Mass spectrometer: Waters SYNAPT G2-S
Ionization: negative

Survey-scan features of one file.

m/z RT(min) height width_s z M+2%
183.065 13.14 1.0e2 2 - -
284.268 13.17 1.2e2 2 - -
218.005 13.17 1.3e2 2 - -
116.972 13.21 1.5e2 4 - -
232.929 13.21 7.9e1 2 - -
232.924 13.26 1.2e2 3 - -
183.065 13.26 1.1e2 4 - -
218.007 13.27 1.4e2 3 - -
208.932 13.30 8.2e1 2 - -
232.923 13.31 1.4e2 3 - -
201.024 13.31 9.3e1 2 - -
183.066 13.32 1.4e2 2 - -
284.266 13.34 1.3e2 2 - -
232.975 13.34 1.3e2 2 - -
232.925 13.35 1.3e2 1 - -
174.992 13.35 9.3e1 3 - -
59.013 13.35 9.3e1 3 - -
116.973 13.36 1.7e2 3 - -
183.066 13.38 8.7e1 1 - -
223.029 13.40 1.2e2 3 - -
116.971 13.46 1.7e2 3 - -
223.028 13.48 1.3e2 2 - -
183.065 13.48 1.1e2 4 - -
183.066 13.54 9.1e1 2 - -
232.974 13.55 9.7e1 2 - -
59.013 13.56 1.4e2 3 - -
218.006 13.57 1.7e2 3 - -
59.013 13.65 1.3e2 2 - -
116.972 13.65 1.2e2 9 - -
92.928 13.65 6.4e1 3 - -
201.027 13.65 1.1e2 4 - -
178.050 13.66 1.2e2 3 - -
201.027 13.77 1.2e2 1 - -
183.066 13.82 9.4e1 1 - -
82.954 13.82 1.4e2 4 - -
223.029 13.83 1.2e2 2 - -
232.975 13.84 1.2e2 6 - -
284.267 13.84 1.3e2 2 - -
284.267 13.88 1.3e2 2 - -
183.067 13.91 1.1e2 3 - -
59.013 13.93 1.3e2 4 - -
218.009 13.94 1.4e2 3 - -
174.994 13.96 1.5e2 2 - -
183.067 13.97 1.3e2 2 - -
201.027 13.98 1.2e2 1 - -
116.973 13.98 1.3e2 2 - -
201.025 14.01 1.2e2 1 - -
284.267 14.01 1.6e2 1 - -
218.006 14.01 1.4e2 1 - -
401.178 14.04 8.9e1 2 - -
218.007 14.07 1.6e2 3 - -
178.052 14.07 1.0e2 1 - -
92.927 14.08 1.2e2 1 - -
59.013 14.08 1.1e2 6 - -
223.028 14.12 1.7e2 3 - -
59.014 14.16 1.4e2 2 - -
218.007 14.16 1.4e2 3 - -
183.066 14.17 9.3e1 2 - -
223.030 14.19 1.3e2 1 - -
116.973 14.20 1.6e2 2 - -
59.014 14.20 1.7e2 2 - -
208.935 14.20 8.6e1 3 - -
223.027 14.22 1.5e2 1 - -
232.923 14.23 1.7e2 1 - -
116.973 14.26 1.7e2 8 - -
59.014 14.30 1.2e2 3 - -
232.924 14.31 1.5e2 7 - -
154.946 14.37 1.2e2 1 - -
223.027 14.37 8.2e1 2 - -
172.958 14.42 1.4e2 2 - -
154.947 14.42 1.1e2 3 - -
116.973 14.42 9.7e1 2 - -
162.839 14.42 6.5e1 1 - -
84.950 14.42 8.8e1 3 - -
59.013 14.43 1.2e2 2 - -
183.067 14.46 7.5e1 2 - -
284.269 14.47 1.0e2 1 - -
59.014 14.48 1.6e2 2 - -
116.972 14.48 7.6e1 3 - -
284.268 14.50 1.4e2 5 - -
223.030 14.50 1.6e2 1 - -
172.958 14.57 1.6e2 5 - -
218.008 14.58 1.5e2 1 - -
174.993 14.59 9.2e1 2 - -
173.013 14.60 1.1e2 4 - -
223.029 14.60 1.0e2 2 - -
283.260 14.65 1.5e2 2 - -
183.066 14.65 1.2e2 3 - -
218.007 14.68 1.7e2 3 - -
232.976 14.69 1.3e2 4 - -
232.926 14.69 1.5e2 5 - -
82.954 14.72 1.6e2 5 - -
201.026 14.73 1.4e2 3 - -
232.922 14.78 1.7e2 1 - -
145.051 14.79 1.4e2 1 - -
173.014 14.82 1.4e2 2 - -
82.955 14.84 1.7e2 2 - -
59.014 14.84 1.5e2 2 - -
218.006 14.86 1.1e2 1 - -
232.926 14.88 1.5e2 3 - -
